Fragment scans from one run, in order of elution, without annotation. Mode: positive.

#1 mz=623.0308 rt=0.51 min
mz = 225.988, 229.922, 269.941, 287.949, 289.946, 331.951, 351.961, 353.956, 371.962, 393.970, 395.967, 413.980, 415.972, 416.966, 455.986, 475.992, 477.988, 494.008, 540.005, 558.018, 559.014, 623.033
int = 13, 13, 14, 22, 26, 32, 38, 18, 17, 29, 22, 34, 24, 19, 35, 58, 47, 15, 95, 33, 15, 100

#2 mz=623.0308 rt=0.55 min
mz = 247.930, 269.932, 290.923, 291.933, 311.942, 333.950, 336.942, 351.959, 353.969, 373.961, 391.975, 393.972, 395.972, 413.979, 415.976, 433.971, 455.988, 475.993, 477.990, 540.004, 558.018, 623.028
int = 14, 15, 15, 12, 14, 10, 11, 11, 14, 11, 12, 28, 19, 17, 21, 10, 30, 29, 32, 72, 11, 100

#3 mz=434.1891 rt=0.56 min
mz = 120.079, 127.086, 159.057, 166.088, 169.097, 173.054, 182.080, 183.114, 198.156, 201.069, 215.141, 221.120, 235.060, 242.145, 244.090, 249.088, 281.142, 306.130, 334.155, 337.270, 350.163, 434.189
int = 10, 11, 7, 7, 25, 10, 9, 9, 6, 26, 7, 9, 7, 6, 9, 9, 8, 6, 7, 7, 7, 100

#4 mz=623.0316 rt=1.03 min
mz = 245.935, 269.936, 274.931, 290.924, 291.940, 309.952, 329.959, 331.956, 351.961, 352.941, 393.969, 411.983, 413.974, 415.974, 455.986, 457.982, 475.994, 477.986, 478.996, 540.003, 558.017, 623.030
int = 11, 14, 23, 12, 12, 14, 14, 30, 21, 12, 41, 15, 25, 31, 18, 13, 32, 30, 11, 76, 43, 100

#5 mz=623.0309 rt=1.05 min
mz = 247.933, 267.940, 269.936, 287.951, 289.945, 290.929, 309.953, 331.951, 350.949, 351.960, 353.958, 393.971, 413.974, 415.971, 455.984, 457.984, 475.991, 477.989, 540.006, 541.008, 558.014, 623.030
int = 14, 18, 20, 15, 14, 12, 16, 23, 10, 19, 15, 45, 26, 11, 38, 11, 45, 41, 100, 21, 31, 86

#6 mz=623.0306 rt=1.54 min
mz = 125.990, 168.002, 269.934, 289.946, 290.928, 311.944, 329.959, 331.955, 333.952, 351.960, 352.945, 353.954, 393.971, 413.976, 415.972, 455.988, 475.992, 477.988, 540.005, 541.008, 558.017, 623.031
int = 12, 12, 13, 26, 22, 12, 15, 28, 13, 26, 12, 17, 44, 36, 20, 52, 38, 38, 63, 13, 31, 100

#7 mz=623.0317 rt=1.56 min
mz = 168.001, 212.919, 247.930, 287.949, 289.943, 291.939, 311.944, 329.957, 331.954, 333.948, 351.960, 393.970, 411.986, 413.976, 415.972, 455.987, 457.980, 475.991, 477.989, 540.006, 558.015, 623.029
int = 12, 15, 13, 18, 14, 20, 14, 13, 21, 18, 17, 55, 13, 43, 32, 41, 13, 43, 60, 100, 42, 97

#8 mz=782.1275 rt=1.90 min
mz = 117.071, 143.070, 144.080, 145.082, 146.085, 161.108, 162.110, 540.008, 622.027, 623.035
int = 2, 3, 100, 12, 3, 48, 5, 3, 14, 3

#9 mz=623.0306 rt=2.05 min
mz = 269.934, 287.944, 289.944, 331.954, 332.941, 349.963, 351.958, 373.966, 391.974, 393.969, 395.970, 413.977, 415.971, 455.987, 457.985, 475.993, 477.987, 478.976, 494.005, 540.006, 558.012, 623.029
int = 16, 13, 13, 32, 13, 11, 15, 11, 11, 42, 14, 17, 25, 35, 13, 25, 43, 11, 11, 74, 38, 100

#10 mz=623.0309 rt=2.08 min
mz = 243.938, 247.930, 252.926, 269.935, 274.935, 289.943, 290.925, 329.959, 331.953, 333.947, 351.961, 373.963, 393.971, 413.977, 415.969, 455.986, 457.984, 475.993, 477.990, 540.004, 558.014, 623.029
int = 9, 13, 9, 9, 14, 11, 11, 15, 31, 9, 18, 10, 46, 33, 24, 30, 14, 49, 42, 85, 35, 100

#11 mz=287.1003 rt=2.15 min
mz = 132.105, 155.041, 270.070, 271.074, 287.101
int = 6, 5, 8, 7, 100

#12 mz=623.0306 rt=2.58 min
mz = 267.944, 269.936, 274.933, 287.948, 309.948, 329.955, 331.952, 349.961, 351.959, 352.946, 373.963, 393.970, 395.971, 413.974, 415.975, 455.988, 475.991, 477.989, 540.006, 541.008, 558.017, 623.031
int = 15, 21, 13, 12, 13, 13, 33, 16, 17, 17, 12, 49, 12, 21, 14, 41, 36, 37, 85, 18, 26, 100

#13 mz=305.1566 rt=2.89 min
mz = 102.054, 120.080, 130.067, 143.117, 146.062, 159.090, 174.053, 175.117, 187.135, 188.070, 203.112, 205.094, 206.099, 210.122, 215.109, 244.030, 255.143, 272.170, 285.147, 303.102, 303.187, 305.157
int = 8, 10, 10, 8, 16, 8, 6, 6, 9, 15, 7, 23, 8, 6, 8, 8, 7, 19, 7, 9, 15, 100

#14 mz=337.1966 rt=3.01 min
mz = 129.102, 130.084, 141.100, 143.118, 144.121, 147.114, 156.102, 166.086, 171.112, 201.123, 225.124, 229.117, 240.131, 257.160, 258.144, 259.145, 275.170, 286.142, 308.691, 329.184, 335.249, 337.198
int = 11, 13, 5, 100, 5, 8, 10, 9, 36, 49, 5, 10, 5, 22, 17, 8, 18, 9, 13, 6, 6, 9

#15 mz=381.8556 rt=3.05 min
mz = 110.072, 120.081, 145.060, 147.114, 156.077, 172.070, 173.128, 181.063, 195.111, 199.107, 201.122, 212.069, 216.093, 221.124, 227.100, 254.166, 255.146, 287.147, 328.168, 341.215, 376.180, 381.853
int = 68, 27, 54, 12, 100, 16, 26, 12, 12, 29, 23, 11, 11, 12, 18, 12, 14, 15, 10, 10, 14, 32

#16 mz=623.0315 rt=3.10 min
mz = 245.934, 247.936, 289.940, 309.952, 311.944, 331.952, 333.950, 351.958, 352.947, 371.964, 391.977, 393.970, 413.975, 415.976, 455.987, 457.981, 475.992, 477.989, 494.002, 540.003, 558.018, 623.034
int = 16, 14, 11, 8, 10, 13, 9, 10, 8, 8, 9, 14, 19, 11, 14, 12, 22, 26, 9, 74, 16, 100

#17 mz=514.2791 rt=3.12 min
mz = 101.071, 110.070, 131.118, 140.080, 155.081, 175.118, 186.090, 187.106, 208.097, 216.095, 242.151, 255.105, 255.142, 272.171, 273.121, 299.162, 385.258, 454.218, 505.268, 510.530, 512.216, 514.279
int = 9, 8, 15, 13, 8, 10, 8, 15, 11, 9, 26, 7, 15, 32, 8, 7, 9, 7, 8, 7, 12, 100

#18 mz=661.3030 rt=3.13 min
mz = 126.055, 143.114, 157.131, 173.099, 185.054, 187.110, 203.140, 208.073, 215.099, 217.079, 231.060, 246.148, 270.110, 274.090, 316.107, 342.097, 360.104, 459.172, 530.211, 658.378, 659.359, 661.303
int = 11, 9, 11, 9, 9, 13, 11, 8, 9, 13, 21, 9, 9, 9, 8, 10, 16, 9, 9, 21, 16, 100

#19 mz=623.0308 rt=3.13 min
mz = 183.107, 260.091, 287.944, 289.943, 290.923, 291.937, 329.957, 331.952, 351.960, 353.957, 371.972, 393.970, 413.977, 414.961, 415.968, 455.986, 475.992, 477.985, 540.006, 541.002, 558.015, 623.032
int = 11, 12, 15, 22, 16, 14, 11, 21, 20, 12, 17, 29, 29, 13, 13, 17, 25, 49, 75, 11, 35, 100

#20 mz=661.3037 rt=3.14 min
mz = 155.078, 156.075, 185.054, 201.088, 204.092, 217.080, 229.122, 231.062, 245.075, 245.110, 302.097, 314.096, 316.119, 332.115, 333.112, 360.102, 431.177, 459.173, 530.209, 658.373, 659.327, 661.302
int = 8, 7, 11, 15, 6, 7, 9, 9, 16, 9, 7, 8, 8, 10, 8, 13, 7, 6, 8, 9, 11, 100

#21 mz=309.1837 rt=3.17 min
mz = 115.085, 120.082, 129.102, 158.093, 169.135, 175.118, 176.110, 187.144, 188.148, 199.182, 215.140, 221.126, 237.102, 255.110, 262.151, 271.176, 272.129, 273.118, 274.185, 288.202, 290.145, 309.184
int = 12, 25, 7, 11, 12, 25, 7, 100, 8, 8, 19, 6, 6, 11, 9, 14, 6, 10, 9, 9, 30, 17

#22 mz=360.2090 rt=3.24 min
mz = 102.053, 120.080, 132.102, 136.077, 138.091, 146.062, 185.164, 187.105, 197.128, 198.129, 201.123, 202.126, 213.160, 216.121, 225.123, 229.118, 230.122, 243.133, 247.109, 261.145, 262.148, 274.183
int = 11, 7, 8, 9, 7, 8, 8, 9, 15, 7, 52, 14, 17, 8, 7, 100, 13, 31, 19, 24, 9, 7

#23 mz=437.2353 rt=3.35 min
mz = 120.081, 129.102, 136.076, 159.111, 165.054, 166.086, 167.084, 174.129, 175.117, 182.081, 184.101, 185.091, 186.170, 225.170, 242.200, 253.164, 265.154, 270.196, 272.125, 329.184, 329.682, 437.235
int = 4, 7, 9, 4, 4, 6, 3, 4, 4, 5, 4, 5, 6, 5, 5, 4, 3, 6, 7, 6, 4, 100

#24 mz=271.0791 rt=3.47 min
mz = 120.082, 136.073, 138.065, 153.050, 153.128, 154.032, 165.055, 197.046, 225.036, 225.072, 226.076, 271.078
int = 6, 4, 5, 5, 4, 5, 4, 6, 6, 14, 4, 100

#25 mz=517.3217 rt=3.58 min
mz = 120.079, 129.106, 136.074, 139.123, 187.107, 212.128, 215.108, 227.107, 230.136, 231.170, 241.149, 259.163, 271.079, 272.082, 277.192, 307.202, 310.208, 356.251, 422.262, 499.311, 503.306, 517.321
int = 6, 4, 5, 5, 26, 5, 5, 5, 6, 4, 4, 6, 100, 11, 5, 5, 4, 5, 5, 8, 4, 18

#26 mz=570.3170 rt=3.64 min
mz = 116.075, 129.103, 136.073, 147.076, 155.084, 171.110, 173.091, 187.108, 187.148, 199.178, 201.125, 212.101, 215.139, 227.173, 229.153, 245.118, 248.122, 326.243, 357.227, 567.351, 568.227, 570.315
int = 14, 20, 16, 13, 18, 12, 15, 15, 14, 22, 13, 15, 19, 13, 28, 15, 13, 15, 17, 20, 17, 100

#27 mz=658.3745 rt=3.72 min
mz = 157.134, 185.128, 201.122, 215.140, 216.099, 225.195, 226.083, 228.134, 229.153, 231.174, 244.094, 281.159, 299.172, 340.148, 357.178, 400.215, 428.212, 487.241, 513.300, 541.297, 542.297, 658.370
int = 12, 10, 2, 4, 3, 4, 5, 3, 2, 2, 8, 2, 5, 2, 3, 3, 7, 3, 3, 12, 6, 100

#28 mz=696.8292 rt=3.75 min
mz = 129.102, 171.113, 181.101, 199.110, 213.123, 217.081, 227.104, 229.155, 240.136, 241.139, 243.133, 245.075, 294.181, 295.184, 316.120, 328.152, 330.157, 399.213, 431.145, 441.197, 694.367, 696.827
int = 22, 24, 7, 21, 7, 7, 21, 9, 20, 7, 10, 8, 21, 14, 7, 18, 9, 7, 15, 11, 9, 100

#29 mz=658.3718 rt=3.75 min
mz = 143.117, 157.094, 157.132, 169.097, 171.112, 173.127, 185.129, 215.138, 216.095, 229.118, 229.157, 244.131, 263.135, 266.108, 272.170, 300.171, 332.156, 428.219, 489.236, 541.293, 640.278, 658.371
int = 4, 5, 5, 4, 5, 6, 11, 5, 5, 4, 4, 5, 10, 4, 5, 5, 5, 5, 5, 9, 4, 100

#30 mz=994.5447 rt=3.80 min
mz = 126.055, 167.117, 195.113, 199.180, 227.175, 324.228, 379.197, 393.287, 443.176, 508.239, 509.238, 574.269, 575.272, 637.280, 671.323, 672.327, 673.330, 750.361, 768.377, 769.380, 770.381, 994.545
int = 8, 5, 17, 5, 10, 4, 5, 4, 4, 5, 4, 11, 5, 5, 42, 15, 6, 5, 85, 31, 11, 100

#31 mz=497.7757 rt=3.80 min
mz = 102.054, 126.055, 132.102, 167.081, 167.115, 195.113, 197.127, 199.180, 227.175, 228.179, 243.134, 261.144, 282.146, 296.124, 324.226, 361.193, 375.684, 383.192, 384.692, 411.184, 421.278, 432.226
int = 16, 19, 81, 18, 15, 33, 18, 78, 100, 17, 49, 21, 17, 16, 22, 14, 14, 14, 25, 34, 26, 14

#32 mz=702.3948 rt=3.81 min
mz = 120.078, 136.075, 143.117, 156.073, 159.093, 184.075, 193.092, 201.125, 213.122, 214.116, 215.134, 229.155, 231.111, 236.122, 279.135, 285.154, 331.126, 603.187, 684.322, 698.433, 700.349, 702.397
int = 7, 22, 7, 6, 7, 7, 7, 12, 15, 5, 5, 12, 6, 8, 6, 5, 6, 6, 6, 7, 5, 100

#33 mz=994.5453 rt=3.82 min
mz = 126.056, 167.118, 195.112, 199.180, 227.176, 243.133, 314.137, 324.228, 379.201, 421.281, 443.179, 508.239, 509.245, 574.270, 637.281, 655.289, 671.324, 672.325, 768.377, 769.380, 770.383, 994.545
int = 8, 4, 9, 4, 8, 4, 4, 4, 5, 5, 4, 7, 4, 10, 5, 6, 45, 17, 100, 43, 12, 81

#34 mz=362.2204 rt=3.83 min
mz = 102.068, 124.081, 132.102, 133.086, 134.088, 146.094, 155.098, 164.104, 168.107, 175.096, 177.112, 188.070, 195.125, 199.125, 221.138, 243.151, 265.163, 266.171, 303.166, 309.185, 325.061, 332.119
int = 23, 16, 4, 100, 8, 19, 68, 6, 9, 10, 91, 6, 5, 36, 39, 15, 10, 5, 6, 8, 5, 4

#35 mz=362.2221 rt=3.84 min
mz = 102.067, 121.095, 124.079, 133.085, 134.090, 136.077, 146.094, 155.098, 168.107, 169.129, 175.094, 177.112, 178.111, 181.066, 199.125, 219.120, 221.136, 243.154, 265.164, 273.126, 353.160, 360.200
int = 15, 8, 23, 96, 10, 7, 30, 53, 10, 7, 6, 100, 5, 7, 31, 7, 35, 8, 16, 6, 6, 9

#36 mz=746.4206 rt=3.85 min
mz = 102.053, 185.132, 188.071, 197.125, 209.090, 213.087, 213.123, 229.119, 229.155, 243.133, 245.111, 295.160, 300.171, 303.168, 326.156, 473.132, 543.253, 742.413, 742.458, 743.412, 744.911, 746.420
int = 7, 4, 4, 5, 6, 5, 9, 6, 6, 4, 5, 5, 7, 4, 5, 6, 4, 4, 10, 5, 4, 100

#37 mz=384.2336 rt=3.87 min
mz = 102.069, 120.080, 124.079, 131.068, 133.085, 134.088, 146.094, 155.098, 164.105, 168.106, 175.099, 177.112, 178.114, 190.120, 191.117, 199.125, 219.114, 221.139, 222.140, 265.165, 266.165, 367.187
int = 15, 18, 12, 8, 100, 10, 18, 46, 6, 5, 8, 90, 5, 8, 10, 30, 9, 21, 9, 8, 6, 5

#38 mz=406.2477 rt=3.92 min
mz = 102.066, 111.072, 124.080, 133.086, 146.094, 155.099, 168.104, 175.095, 177.112, 180.101, 199.125, 205.094, 219.120, 221.138, 239.147, 243.152, 261.126, 265.167, 267.181, 283.173, 397.244, 406.244
int = 17, 9, 5, 100, 12, 34, 7, 7, 98, 5, 34, 5, 8, 42, 7, 9, 6, 5, 5, 4, 6, 5

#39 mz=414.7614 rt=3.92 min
mz = 102.067, 133.085, 144.076, 155.099, 166.090, 177.112, 178.114, 188.104, 199.127, 205.097, 210.115, 211.106, 221.139, 232.128, 239.150, 243.151, 265.164, 309.192, 353.214, 397.240, 406.249, 406.749
int = 13, 95, 16, 28, 28, 100, 8, 18, 27, 11, 24, 9, 67, 11, 10, 31, 26, 12, 10, 8, 37, 21

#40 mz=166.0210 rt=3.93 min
mz = 105.045, 106.029, 106.051, 107.036, 108.045, 111.013, 126.000, 133.039, 134.048, 137.016, 138.004, 138.024, 139.011, 148.011, 166.020
int = 3, 1, 3, 1, 3, 1, 1, 7, 22, 20, 2, 6, 2, 1, 100

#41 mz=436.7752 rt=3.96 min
mz = 102.067, 124.081, 133.086, 134.088, 144.077, 155.099, 166.090, 177.113, 178.117, 188.103, 199.126, 210.114, 221.139, 232.130, 243.151, 265.164, 274.119, 309.191, 384.233, 428.259, 428.760, 434.003
int = 19, 10, 85, 8, 18, 24, 27, 100, 8, 21, 37, 18, 58, 14, 16, 15, 7, 11, 8, 33, 10, 7

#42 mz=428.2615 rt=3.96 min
mz = 102.068, 117.089, 124.079, 133.086, 146.093, 155.099, 157.135, 164.102, 168.107, 175.098, 177.113, 178.115, 187.104, 199.126, 219.125, 221.139, 243.153, 265.163, 283.178, 287.173, 298.214, 309.193
int = 18, 6, 16, 97, 19, 43, 5, 5, 8, 7, 100, 8, 5, 33, 5, 45, 16, 14, 5, 5, 11, 8

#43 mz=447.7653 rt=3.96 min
mz = 133.085, 144.076, 155.100, 166.091, 177.112, 180.102, 188.103, 199.125, 210.116, 221.137, 232.130, 236.034, 254.143, 265.168, 276.155, 303.169, 370.081, 428.259, 428.761, 436.774, 439.253, 439.752
int = 68, 14, 12, 30, 61, 26, 33, 24, 32, 27, 25, 19, 19, 20, 18, 22, 13, 24, 17, 27, 100, 29

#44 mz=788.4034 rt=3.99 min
mz = 201.122, 213.123, 214.155, 215.138, 229.118, 229.153, 240.134, 243.135, 245.077, 245.185, 284.087, 302.098, 303.102, 351.168, 358.158, 370.171, 386.124, 387.186, 415.180, 544.224, 639.305, 788.403
int = 13, 11, 9, 20, 9, 18, 8, 12, 16, 12, 31, 31, 8, 9, 13, 13, 9, 16, 12, 12, 10, 100

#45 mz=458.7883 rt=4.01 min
mz = 124.080, 133.086, 134.089, 144.076, 155.099, 166.090, 177.113, 180.102, 188.104, 199.125, 199.176, 210.117, 221.137, 231.170, 232.130, 243.150, 245.186, 254.142, 265.165, 276.155, 303.170, 450.274
int = 12, 83, 12, 17, 18, 20, 100, 21, 21, 41, 13, 30, 81, 19, 25, 35, 11, 14, 34, 13, 26, 33

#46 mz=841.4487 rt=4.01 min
mz = 129.102, 132.101, 201.123, 215.138, 229.118, 243.135, 245.187, 259.095, 358.161, 359.162, 415.191, 471.245, 487.238, 488.243, 598.294, 598.798, 599.305, 599.340, 640.832, 838.414, 839.375, 841.451
int = 8, 8, 22, 10, 43, 14, 28, 8, 25, 10, 7, 12, 24, 8, 21, 12, 9, 9, 7, 8, 10, 100

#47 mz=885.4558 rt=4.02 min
mz = 199.107, 202.127, 227.104, 228.111, 229.120, 229.159, 245.187, 284.121, 302.096, 358.161, 381.143, 399.150, 400.153, 464.181, 472.244, 512.237, 602.338, 640.280, 641.274, 754.352, 882.465, 885.455
int = 19, 10, 11, 10, 12, 12, 14, 19, 10, 15, 13, 35, 14, 10, 12, 26, 15, 10, 14, 11, 13, 100

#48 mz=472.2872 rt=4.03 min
mz = 102.067, 120.081, 124.078, 131.069, 133.086, 146.093, 155.098, 168.107, 175.096, 177.112, 199.124, 201.125, 219.149, 221.139, 229.155, 230.157, 243.151, 247.146, 265.166, 309.189, 353.217, 472.284
int = 10, 7, 5, 4, 52, 5, 28, 4, 5, 45, 22, 3, 4, 31, 100, 6, 13, 5, 9, 5, 3, 7

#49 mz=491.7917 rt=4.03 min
mz = 102.067, 133.086, 166.090, 177.112, 188.102, 210.116, 221.137, 229.154, 232.130, 243.151, 254.143, 265.165, 276.156, 472.285, 472.789, 480.801, 481.303, 481.803, 483.280, 483.780, 489.311, 491.790
int = 14, 53, 21, 46, 24, 18, 32, 12, 24, 14, 35, 13, 17, 33, 13, 49, 22, 15, 100, 37, 14, 44

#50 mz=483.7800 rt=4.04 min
mz = 124.080, 133.086, 144.077, 155.099, 159.093, 166.091, 177.111, 180.101, 188.071, 188.105, 197.127, 199.125, 210.117, 221.138, 222.139, 232.128, 243.152, 254.143, 265.164, 303.170, 353.216, 472.793
int = 12, 66, 22, 15, 11, 36, 100, 16, 13, 43, 11, 37, 42, 50, 12, 16, 16, 20, 19, 20, 13, 12

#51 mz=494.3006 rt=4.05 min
mz = 102.067, 124.081, 131.069, 133.086, 134.090, 146.095, 155.098, 168.107, 175.097, 177.112, 178.115, 180.102, 199.125, 210.115, 219.121, 221.138, 243.151, 265.165, 309.190, 353.217, 459.287, 494.298
int = 15, 14, 4, 95, 8, 9, 39, 9, 9, 100, 5, 4, 50, 4, 6, 54, 21, 17, 6, 5, 4, 8

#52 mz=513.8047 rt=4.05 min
mz = 102.068, 133.086, 144.076, 166.089, 177.112, 188.103, 210.116, 221.137, 232.130, 243.152, 254.142, 265.164, 276.155, 494.301, 494.800, 502.815, 503.316, 505.292, 505.793, 506.295, 511.327, 513.803
int = 18, 83, 18, 16, 74, 26, 22, 36, 38, 20, 28, 17, 22, 26, 17, 77, 33, 100, 74, 17, 22, 86

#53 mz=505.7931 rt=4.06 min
mz = 102.066, 133.086, 144.076, 155.098, 166.089, 177.112, 178.116, 188.103, 199.125, 210.117, 221.138, 230.153, 232.128, 243.151, 254.142, 265.165, 276.154, 309.191, 494.298, 494.802, 502.810, 505.794
int = 11, 100, 23, 17, 48, 73, 10, 27, 21, 31, 41, 10, 37, 20, 23, 17, 12, 11, 15, 10, 16, 13

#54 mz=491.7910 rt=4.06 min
mz = 102.067, 124.081, 133.086, 134.089, 146.092, 155.098, 168.106, 177.112, 178.114, 183.146, 199.126, 221.138, 222.142, 229.154, 232.123, 239.145, 243.152, 265.164, 287.174, 309.192, 327.198, 489.307
int = 14, 8, 80, 6, 13, 49, 8, 100, 6, 6, 39, 64, 5, 10, 9, 6, 34, 16, 7, 7, 6, 8

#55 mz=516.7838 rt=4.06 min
mz = 133.086, 144.076, 155.099, 166.089, 177.112, 188.104, 199.123, 210.116, 221.139, 222.141, 232.128, 254.143, 276.158, 298.171, 298.671, 505.292, 505.792, 506.296, 513.800, 514.307, 514.805, 516.783
int = 40, 11, 8, 24, 56, 19, 8, 23, 20, 8, 26, 24, 7, 7, 9, 41, 38, 12, 20, 28, 13, 100

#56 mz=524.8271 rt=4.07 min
mz = 102.067, 111.072, 124.080, 133.086, 144.076, 155.098, 166.089, 177.112, 188.103, 199.125, 210.117, 221.138, 229.155, 232.129, 243.151, 254.142, 265.165, 276.157, 353.217, 516.315, 516.816, 524.826
int = 18, 9, 17, 100, 16, 14, 19, 76, 20, 31, 17, 58, 11, 14, 32, 14, 21, 9, 9, 20, 13, 26

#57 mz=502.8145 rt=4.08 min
mz = 102.067, 129.102, 133.086, 136.072, 144.077, 146.094, 155.099, 166.091, 177.112, 188.102, 199.124, 210.117, 221.138, 232.129, 239.149, 243.151, 254.143, 265.164, 309.189, 353.217, 397.239, 502.811
int = 13, 10, 100, 11, 11, 15, 12, 23, 73, 19, 30, 22, 43, 15, 11, 27, 28, 22, 13, 11, 15, 14

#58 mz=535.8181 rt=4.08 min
mz = 133.086, 144.076, 166.089, 177.112, 188.102, 221.139, 232.128, 254.142, 265.165, 276.154, 298.169, 516.313, 516.816, 524.828, 525.329, 525.831, 527.304, 527.806, 528.308, 533.339, 533.841, 535.817
int = 84, 17, 12, 59, 24, 22, 23, 17, 13, 18, 14, 17, 11, 85, 38, 13, 93, 52, 22, 37, 20, 100

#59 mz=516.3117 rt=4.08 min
mz = 102.067, 124.080, 133.086, 134.089, 146.094, 155.099, 168.106, 177.113, 178.115, 188.101, 199.125, 221.139, 222.142, 239.148, 243.151, 254.139, 265.164, 287.176, 309.192, 353.215, 505.289, 513.803
int = 13, 9, 84, 4, 6, 34, 5, 100, 6, 4, 33, 39, 5, 5, 24, 3, 13, 4, 4, 6, 5, 7

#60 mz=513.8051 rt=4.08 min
mz = 102.067, 124.080, 133.086, 134.089, 146.093, 155.098, 168.108, 177.112, 178.115, 188.103, 199.125, 221.138, 222.142, 243.151, 254.142, 265.164, 283.174, 309.194, 353.217, 505.291, 505.791, 513.804
int = 11, 13, 95, 7, 7, 42, 6, 100, 7, 6, 54, 72, 6, 25, 7, 14, 8, 10, 6, 10, 9, 10

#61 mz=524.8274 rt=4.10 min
mz = 102.067, 124.080, 133.086, 134.090, 144.076, 166.089, 175.096, 177.112, 188.103, 199.126, 210.116, 221.137, 229.157, 232.128, 243.151, 265.163, 276.159, 309.190, 353.220, 397.242, 516.312, 524.822
int = 18, 15, 100, 16, 18, 25, 11, 96, 18, 37, 11, 71, 11, 20, 36, 37, 12, 12, 18, 12, 15, 26

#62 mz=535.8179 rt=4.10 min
mz = 102.068, 133.086, 155.099, 166.089, 175.097, 177.113, 188.104, 199.125, 210.115, 221.138, 232.129, 243.152, 254.143, 265.164, 298.168, 309.190, 524.824, 525.327, 527.304, 527.807, 533.343, 535.816
int = 14, 100, 20, 10, 12, 86, 9, 36, 15, 61, 9, 36, 11, 27, 8, 18, 24, 19, 30, 22, 13, 43

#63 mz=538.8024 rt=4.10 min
mz = 102.067, 124.080, 133.086, 134.090, 146.094, 155.100, 168.106, 175.096, 177.112, 178.115, 199.125, 221.138, 243.151, 265.164, 287.176, 309.190, 353.217, 527.305, 527.806, 535.814, 536.317, 538.800
int = 16, 9, 75, 5, 7, 30, 5, 8, 100, 5, 44, 67, 37, 23, 6, 9, 6, 6, 8, 6, 6, 10

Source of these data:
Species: Homo sapiens
MS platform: maXis
Study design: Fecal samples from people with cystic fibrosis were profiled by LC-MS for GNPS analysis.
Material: feces
Clinical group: cystic fibrosis
Title: CF Fecal study
MassIVE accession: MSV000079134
